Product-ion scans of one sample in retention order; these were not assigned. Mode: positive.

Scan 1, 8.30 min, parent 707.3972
#Product m/z	Abund
707.3989	100
175.1328	18
117.0902	16
365.1372	14
115.0749	13
233.1757	11
651.3293	10
333.0355	8
108.0823	7
705.4342	6
204.1536	6
505.2827	5
577.2680	4
652.3469	4
166.1277	4
101.0958	4
366.1345	4
631.3684	3

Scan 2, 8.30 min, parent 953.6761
#Product m/z	Abund
953.6758	100
949.7228	7
951.6947	6
950.7303	3
177.1120	3
951.5930	3
490.3918	2
483.3989	2
125.0961	2
95.0834	2
277.2199	2
599.4344	1
507.9332	1
769.4249	1
933.6929	1
951.4965	1
403.3082	1
491.3650	1

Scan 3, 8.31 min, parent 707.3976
#Product m/z	Abund
707.3957	100
365.1340	25
117.0889	16
175.1300	13
653.3495	13
87.0420	12
297.0268	11
337.1063	11
654.3538	8
204.1535	8
704.5212	8
704.4613	7
705.5389	7
333.0420	7
315.0409	6
705.4506	6
287.0243	6
179.0296	6

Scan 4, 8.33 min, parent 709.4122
#Product m/z	Abund
709.4135	100
707.3944	28
365.1364	12
337.1048	7
653.3475	6
204.1553	6
651.3324	5
117.0875	4
707.4909	4
101.0933	4
166.1297	3
175.1329	3
579.2733	3
157.1219	3
338.1020	3
706.4845	3
264.2694	2
115.0727	2

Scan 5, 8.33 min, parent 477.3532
#Product m/z	Abund
477.3527	100
362.1947	6
306.1315	5
475.3363	5
416.3141	5
443.3989	4
255.2795	4
100.0850	3
251.0198	3
123.1143	3
142.0963	3
419.2532	3
167.1416	3
179.1430	3
211.1740	3
127.1097	3
187.1474	3
301.2524	3

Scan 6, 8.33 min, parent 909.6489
#Product m/z	Abund
909.6505	100
905.6993	13
907.6599	10
907.5455	10
906.6310	9
906.7244	8
905.6527	8
517.3776	6
489.3571	6
259.1660	4
905.7838	4
103.0411	4
295.2256	4
517.4136	4
337.1043	3
890.6674	3
136.0767	3
710.4479	3

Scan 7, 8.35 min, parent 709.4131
#Product m/z	Abund
709.4131	100
707.3970	36
653.3524	6
707.4840	6
365.1368	5
117.0890	3
706.4704	3
366.1375	3
651.3410	3
652.3392	3
87.0428	2
579.2779	2
654.3362	2
175.1312	1
475.1946	1
654.3777	1
580.2711	1
115.0746	1

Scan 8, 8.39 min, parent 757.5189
#Product m/z	Abund
757.5206	100
755.5453	12
755.0478	10
175.1329	5
117.0898	5
273.1889	5
244.1634	4
563.3770	3
331.2274	3
365.1369	3
389.2422	2
233.1733	2
746.5286	2
447.2963	2
737.5065	2
215.1451	2
679.4597	2
621.4054	2

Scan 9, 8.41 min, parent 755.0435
#Product m/z	Abund
755.0443	100
752.5673	35
117.0908	34
175.1334	29
331.2269	25
563.3766	24
302.2110	23
233.1708	22
621.4221	22
505.3365	19
679.4590	17
737.4981	17
273.1820	16
244.1620	15
389.2611	15
447.2908	14
747.0397	13
365.1350	13

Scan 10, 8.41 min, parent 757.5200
#Product m/z	Abund
757.5197	100
755.0414	20
755.5419	14
117.0890	4
175.1297	3
746.5268	3
273.1849	3
505.3329	3
302.2085	3
447.2907	2
563.3785	2
754.6035	2
389.2558	2
244.1638	2
186.1222	2
737.5054	2
99.0784	2
679.4593	2

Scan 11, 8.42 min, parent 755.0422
#Product m/z	Abund
755.0419	100
117.0895	32
447.2928	29
389.2520	27
505.3389	23
175.1335	22
215.1441	19
737.4955	18
746.5372	18
563.3690	18
753.5164	17
621.4217	16
186.1241	16
244.1643	15
302.2053	15
331.2112	15
679.4592	13
233.1749	13

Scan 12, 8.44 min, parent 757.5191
#Product m/z	Abund
757.5193	100
755.0430	16
755.5497	15
244.1684	4
331.2276	4
302.2053	3
621.4178	3
746.5302	3
175.1349	3
233.1743	2
447.2916	2
115.0727	2
679.4634	2
117.0892	2
754.5884	2
747.0314	2
389.2568	2
754.5355	2

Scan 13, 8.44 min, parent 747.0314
#Product m/z	Abund
175.1323	100
117.0904	87
186.1238	78
215.1442	62
273.1858	59
244.1627	54
744.8477	45
505.3350	43
679.4586	36
745.1802	36
99.0800	35
233.1741	33
389.2484	30
302.2079	28
115.0732	28
447.2923	27
331.2229	26
745.5069	25

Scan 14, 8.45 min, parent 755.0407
#Product m/z	Abund
755.0434	100
175.1311	38
447.2963	30
117.0903	30
244.1646	26
505.3373	22
302.2072	19
747.0372	19
621.4209	19
389.2499	17
752.5530	17
331.2259	17
115.0724	14
563.3769	14
753.0807	13
737.5019	13
746.5284	13
302.7083	12

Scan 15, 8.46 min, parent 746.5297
#Product m/z	Abund
117.0900	100
175.1330	100
215.1451	94
273.1873	94
186.1244	92
302.2094	64
244.1635	63
447.2917	56
744.8508	54
563.3746	50
157.1199	43
101.0940	41
233.1743	40
505.3357	34
115.0741	34
99.0789	32
262.1946	30
743.5172	30

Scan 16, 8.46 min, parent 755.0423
#Product m/z	Abund
755.0447	100
505.3321	34
233.1722	27
447.2950	25
752.5622	25
244.1632	23
621.4164	22
175.1304	22
679.4586	20
563.3710	20
389.2448	19
302.2092	19
186.1214	18
747.5379	18
737.4993	17
273.1820	17
115.0744	15
117.0906	14

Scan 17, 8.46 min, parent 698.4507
#Product m/z	Abund
698.4519	100
695.9774	29
696.4769	29
87.0434	23
258.1675	6
200.1202	6
203.1247	4
695.5233	4
475.2906	3
81.0283	3
695.6936	3
117.0902	3
198.1236	3
101.0951	3
490.8278	3
696.5854	2
345.2276	2
531.4073	2

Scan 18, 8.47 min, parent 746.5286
#Product m/z	Abund
117.0900	100
244.1655	75
215.1446	71
447.2928	56
505.3355	48
175.1321	47
744.8375	46
101.0948	44
389.2523	44
273.1888	44
233.1756	42
99.0789	38
186.1249	37
621.4171	33
81.0299	32
115.0732	32
302.2085	31
157.1038	28

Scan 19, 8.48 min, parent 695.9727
#Product m/z	Abund
695.9731	100
87.0417	84
693.4987	19
117.0906	19
417.2496	18
101.0585	16
675.4458	16
200.1253	15
197.1111	13
252.1888	13
693.9917	12
359.2067	11
227.1282	10
337.1083	10
151.1135	10
233.1738	10
88.0474	10
360.2697	10

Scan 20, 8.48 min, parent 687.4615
#Product m/z	Abund
87.0429	100
203.1294	30
200.1205	24
685.4962	18
287.1855	15
233.1820	14
261.1754	14
99.0775	11
255.1620	11
685.4533	10
99.1149	10
81.0268	9
683.9371	9
117.0861	9
175.1296	8
229.1426	8
291.2229	8
267.0129	8

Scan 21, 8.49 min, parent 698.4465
#Product m/z	Abund
698.4537	100
695.9696	31
696.4772	26
87.0425	24
203.1309	9
696.5883	7
695.5320	6
200.1218	5
131.0838	5
360.2133	4
531.3160	4
533.3289	4
675.4510	4
81.0302	4
229.1404	4
696.6491	4
157.1249	4
337.2088	4

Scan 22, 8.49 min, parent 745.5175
#Product m/z	Abund
745.5186	100
743.0013	86
117.0899	74
742.5001	66
175.1337	60
215.1457	53
186.1216	50
244.1667	50
743.4973	43
243.1596	42
679.4500	39
273.1862	38
621.4163	33
101.0953	31
445.2769	31
389.2568	31
737.4953	30
157.1198	29

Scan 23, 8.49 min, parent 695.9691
#Product m/z	Abund
695.9708	100
87.0422	42
693.5037	36
693.9964	22
692.4670	16
694.4667	14
258.1673	12
200.1266	11
117.0893	10
467.3694	9
145.0828	9
123.0815	9
271.1669	9
337.0994	9
401.2910	9
88.0479	8
149.1320	8
214.1233	8

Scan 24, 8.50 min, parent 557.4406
#Product m/z	Abund
557.4410	100
555.4389	5
555.3968	5
554.3776	4
317.1677	4
133.0880	4
515.3143	3
177.1083	3
297.2726	3
175.1257	3
87.0418	3
317.2225	3
413.2927	3
174.1542	2
200.1029	2
540.4039	2
554.4315	2
193.7736	2

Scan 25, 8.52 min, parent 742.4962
#Product m/z	Abund
742.4958	100
740.5284	19
87.0423	14
740.0100	14
117.0882	13
115.0736	11
175.1304	11
273.1849	9
387.2328	9
679.4539	9
739.5508	9
739.4905	8
503.3259	7
505.3317	6
429.3745	6
272.1828	6
157.1159	6
200.1156	6

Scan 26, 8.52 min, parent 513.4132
#Product m/z	Abund
513.4116	100
209.1180	8
510.5825	7
283.2704	4
511.3580	4
493.3867	4
97.0988	4
125.0977	4
262.7079	4
235.1304	4
124.0498	4
511.4532	3
167.1118	3
233.1157	3
492.2211	3
497.3676	3
475.3899	3
130.0703	3

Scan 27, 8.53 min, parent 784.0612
#Product m/z	Abund
784.0605	100
781.5502	47
175.1301	38
117.0905	27
505.3326	27
780.4545	26
291.2120	23
157.1219	23
782.0953	22
244.1684	20
588.5301	18
186.1266	18
750.5796	16
563.3767	16
781.4438	16
233.1697	15
506.3262	15
633.7665	13

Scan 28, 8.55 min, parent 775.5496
#Product m/z	Abund
117.0893	100
175.1318	82
233.1721	40
186.1210	36
273.1898	31
505.3379	23
244.1641	23
563.3745	22
215.1464	22
176.1374	20
101.0976	20
302.2088	19
773.5652	19
775.5460	18
157.1023	17
184.0708	17
447.2932	17
773.5163	17

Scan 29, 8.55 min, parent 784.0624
#Product m/z	Abund
784.0596	100
260.2347	68
117.0900	49
588.5367	47
750.5872	44
781.5762	40
780.4517	21
115.0749	19
157.1032	19
215.1437	18
505.3262	18
751.5823	16
447.2931	15
781.4846	15
782.0779	14
157.1174	14
606.5460	12
255.1577	12

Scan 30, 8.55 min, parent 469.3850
#Product m/z	Abund
466.5348	100
467.5383	61
469.3844	34
467.4656	2

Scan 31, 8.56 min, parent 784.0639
#Product m/z	Abund
784.0618	100
260.2355	59
117.0909	52
175.1333	47
781.5750	31
588.5420	28
505.3326	25
750.5855	24
621.4216	23
751.5947	22
99.0774	19
233.1743	18
447.2935	16
87.0419	15
389.2489	14
780.4525	14
782.5040	14
243.2111	14

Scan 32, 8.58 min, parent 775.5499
#Product m/z	Abund
117.0903	100
175.1323	79
186.1219	58
273.1871	45
215.1469	40
233.1755	40
389.2533	40
244.1664	37
157.1193	25
99.0787	24
101.0948	24
302.2016	23
447.2978	21
331.2303	19
679.4592	19
737.5009	18
621.4261	18
115.0752	17

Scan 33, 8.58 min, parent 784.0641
#Product m/z	Abund
784.0637	100
117.0901	39
781.5866	30
273.1886	22
780.4579	21
505.3350	18
750.5854	18
175.1329	18
260.2369	17
775.5490	15
737.5020	15
679.4622	14
244.1640	14
621.4149	13
563.3788	12
331.2236	11
389.2460	11
447.2952	11

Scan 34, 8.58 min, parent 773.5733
#Product m/z	Abund
117.0899	100
215.1452	53
175.1319	50
244.1669	48
186.1247	34
389.2511	33
273.1863	33
233.1740	28
302.2083	26
505.3306	26
621.4157	23
447.2941	21
291.2140	19
737.5085	18
331.2225	17
101.0945	17
99.0805	16
157.1212	16

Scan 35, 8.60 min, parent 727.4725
#Product m/z	Abund
727.4700	100
725.4995	45
724.9978	32
87.0424	27
117.0892	11
175.1314	8
233.1734	6
99.0787	6
115.0750	5
244.1752	4
137.1065	4
108.0841	4
258.1652	4
287.1865	4
337.1050	3
159.1401	3
229.1408	3
200.1181	3

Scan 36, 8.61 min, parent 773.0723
#Product m/z	Abund
117.0895	100
215.1444	61
175.1327	54
186.1229	54
244.1645	52
233.1725	52
563.3759	47
621.4156	43
157.1208	43
273.1875	42
447.2902	38
505.3323	31
389.2517	31
679.4584	30
302.2055	28
81.0298	25
115.0741	19
331.2219	19

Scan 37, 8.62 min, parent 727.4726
#Product m/z	Abund
727.4732	100
724.9963	34
725.4980	32
87.0429	27
175.1302	11
117.0905	10
233.1736	9
157.1204	4
115.0741	3
186.1280	3
203.1246	3
258.1660	3
215.1509	3
337.1052	3
704.9774	3
200.1212	3
229.1399	3
287.1895	3

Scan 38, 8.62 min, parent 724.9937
#Product m/z	Abund
87.0429	100
724.9887	88
117.0894	77
722.5239	41
175.1314	37
233.1736	30
157.1213	23
115.0725	22
723.0075	22
704.9715	21
704.4742	19
258.1620	17
99.0788	16
291.2147	15
721.5101	15
533.3245	14
597.4216	13
365.1306	12

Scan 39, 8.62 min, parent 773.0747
#Product m/z	Abund
117.0904	100
215.1456	82
244.1654	81
175.1319	79
302.2074	64
233.1739	61
273.1859	56
621.4169	55
505.3335	50
99.0790	50
389.2507	47
447.2951	43
157.1217	39
186.1247	39
737.5004	39
563.3721	38
157.1025	37
87.0432	36

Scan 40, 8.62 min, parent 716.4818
#Product m/z	Abund
87.0440	100
200.1215	34
81.0282	31
258.1618	22
145.0848	19
203.1268	17
713.5031	16
117.0884	14
229.1405	13
261.1748	13
157.1192	13
417.2398	11
713.4516	10
697.6025	10
319.2104	9
291.2111	9
712.7167	9
175.1284	8

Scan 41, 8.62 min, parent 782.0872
#Product m/z	Abund
117.0898	100
447.2937	81
175.1313	78
621.4233	77
505.3333	67
679.4556	65
389.2518	65
779.4495	64
365.1311	61
563.3760	58
302.2082	50
273.1869	49
215.1443	46
101.0952	42
737.4991	38
233.1709	36
157.1209	32
99.0784	32

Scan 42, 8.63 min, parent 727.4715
#Product m/z	Abund
727.4707	100
724.9945	37
725.5002	30
87.0427	25
117.0889	9
233.1729	8
175.1305	8
99.0795	6
115.0743	5
337.1015	5
229.1408	4
101.0937	4
200.1219	4
166.1258	4
725.5721	4
291.2228	4
145.0874	3
186.1231	3

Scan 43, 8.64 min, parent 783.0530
#Product m/z	Abund
117.0896	100
365.1352	84
273.1851	81
621.4148	73
175.1328	66
389.2516	65
783.0557	62
505.3356	59
737.4982	57
563.3750	56
302.2055	55
776.0497	52
779.4579	48
679.4581	47
780.4496	40
775.5582	39
445.2853	34
244.1639	32

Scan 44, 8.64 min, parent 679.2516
#Product m/z	Abund
365.1344	100
337.1050	49
366.1380	22
338.1057	11
677.4992	10
677.4047	9
676.5134	5
676.4550	5
367.1422	3
267.1605	3
87.0423	3
261.1156	2
549.7087	2
632.4146	2
189.1275	2
663.4638	2
286.8581	2
522.6228	2

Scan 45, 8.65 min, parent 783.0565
#Product m/z	Abund
365.1365	100
117.0907	58
679.4532	54
779.4545	49
389.2538	45
447.3049	43
505.3379	43
563.3712	42
621.4227	41
244.1646	40
775.5484	38
273.1874	35
186.1249	33
175.1311	33
780.4518	30
101.0947	29
302.2049	27
737.4907	27

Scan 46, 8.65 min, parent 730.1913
#Product m/z	Abund
727.4735	100
727.9728	53
728.4751	36
117.0900	15
175.1309	11
108.0854	9
115.0752	8
505.3290	8
137.1050	8
337.1018	7
233.1720	6
87.0426	6
704.4667	6
215.1596	6
81.0290	5
99.0798	5
726.5227	5
166.1252	5

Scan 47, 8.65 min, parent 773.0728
#Product m/z	Abund
771.5175	100
244.1652	88
117.0885	66
175.1326	65
186.1227	59
505.3318	58
273.1859	57
302.2072	54
115.0743	54
621.4172	53
215.1419	49
447.2943	47
679.4593	44
563.3800	41
81.0294	39
101.0962	35
737.5011	35
87.0427	33

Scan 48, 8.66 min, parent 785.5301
#Product m/z	Abund
785.5329	100
365.1364	30
783.5638	20
783.0581	15
186.1241	15
366.1377	15
215.1438	14
447.2947	12
117.0903	12
175.1316	12
563.3774	11
621.4209	11
302.2108	9
273.1865	9
775.5528	8
244.1651	8
115.0728	8
337.1031	8

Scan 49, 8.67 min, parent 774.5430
#Product m/z	Abund
771.5172	100
772.0151	70
117.0898	51
186.1213	40
772.5187	36
233.1740	35
175.1340	35
244.1655	31
273.1852	31
337.1039	29
215.1454	28
563.3755	27
621.4201	27
214.1385	26
115.0759	24
302.2079	24
81.0301	23
447.2923	22

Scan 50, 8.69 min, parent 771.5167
#Product m/z	Abund
771.5212	100
769.5428	30
769.0427	25
117.0890	17
175.1319	13
505.3325	10
87.0417	8
186.1240	8
233.1737	8
115.0735	7
302.2051	6
389.2642	6
768.0296	6
447.2890	6
768.5411	6
101.0947	5
258.1503	5
748.5138	5

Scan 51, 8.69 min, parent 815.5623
#Product m/z	Abund
815.5643	100
813.5840	25
813.0895	14
117.0906	12
811.4727	8
233.1705	6
81.0289	6
175.1342	5
304.2162	5
811.5842	5
438.2901	5
337.1028	5
496.3371	5
795.5525	4
101.0949	4
525.8527	4
365.1243	4
505.3458	3

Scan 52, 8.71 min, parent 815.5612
#Product m/z	Abund
815.5621	100
813.0838	22
813.5860	18
117.0888	11
175.1321	10
215.1458	6
302.2069	4
447.2891	4
563.3750	4
99.0792	4
471.3425	4
87.0432	3
233.1774	3
365.1358	3
244.1696	3
813.4650	3
186.1227	3
737.4896	3

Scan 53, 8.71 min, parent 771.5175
#Product m/z	Abund
771.5137	100
769.5299	19
769.0396	18
117.0901	9
115.0730	9
748.5211	8
768.5207	8
737.4987	8
87.0429	8
233.1729	8
768.0441	7
273.1813	7
215.1438	6
185.1160	6
563.3779	5
244.1628	5
260.2393	5
157.1245	5

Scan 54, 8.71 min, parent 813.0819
#Product m/z	Abund
813.0821	100
809.4753	46
809.5966	26
810.5945	21
810.4612	20
186.1245	17
505.3331	17
233.1760	16
117.0896	16
389.2476	15
87.0454	15
244.1658	15
365.1397	15
679.4641	15
175.1291	13
811.5653	12
302.2097	12
795.5295	11

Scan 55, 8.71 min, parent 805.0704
#Product m/z	Abund
117.0890	100
244.1651	70
175.1314	43
233.1753	41
215.1421	34
447.2940	29
115.0726	28
273.1855	24
795.5358	24
186.1259	22
87.0430	21
803.5456	19
505.3317	19
302.2028	19
737.5024	18
633.4460	18
81.0310	18
99.0800	18

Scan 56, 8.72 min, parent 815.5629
#Product m/z	Abund
815.5618	100
813.5873	24
813.0822	20
175.1329	5
117.0888	5
186.1232	3
233.1694	3
389.2468	2
795.5406	2
99.0793	2
157.1259	2
804.5688	2
291.2125	2
679.4635	2
812.0755	2
505.3363	2
244.1643	2
355.0258	2

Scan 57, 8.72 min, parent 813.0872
#Product m/z	Abund
813.0822	100
117.0902	49
233.1734	27
175.1311	24
497.3234	23
810.6079	20
809.4647	20
337.1001	16
81.0295	16
563.3797	15
447.2938	15
621.4223	14
810.4655	12
505.3394	12
679.4570	11
115.0758	10
101.0938	8
503.3195	8

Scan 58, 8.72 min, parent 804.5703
#Product m/z	Abund
117.0887	100
175.1314	45
215.1469	39
233.1722	38
355.0323	36
302.2066	25
186.1235	22
99.0789	18
389.2515	18
447.2870	18
244.1646	17
101.0960	15
505.3302	14
795.5402	14
157.1214	13
313.1976	13
621.4125	13
291.2088	13

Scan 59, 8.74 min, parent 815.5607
#Product m/z	Abund
815.5629	100
813.0869	21
813.5875	20
117.0900	7
175.1325	4
215.1464	4
273.1825	3
233.1738	3
355.0286	3
679.4623	3
244.1674	2
727.4305	2
99.0793	2
447.2907	2
81.0275	2
115.0737	2
804.5770	2
805.0744	2

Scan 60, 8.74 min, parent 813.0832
#Product m/z	Abund
813.0844	100
117.0883	38
563.3806	26
175.1335	24
621.4161	16
505.3326	15
244.1643	13
302.2094	13
447.2956	13
99.0775	12
215.1418	12
811.1082	12
233.1759	11
273.1875	11
81.0295	11
809.4634	11
737.5148	11
810.5956	10

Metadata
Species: Homo sapiens
MS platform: maXis
Material: feces
Title: Danone fermentation study
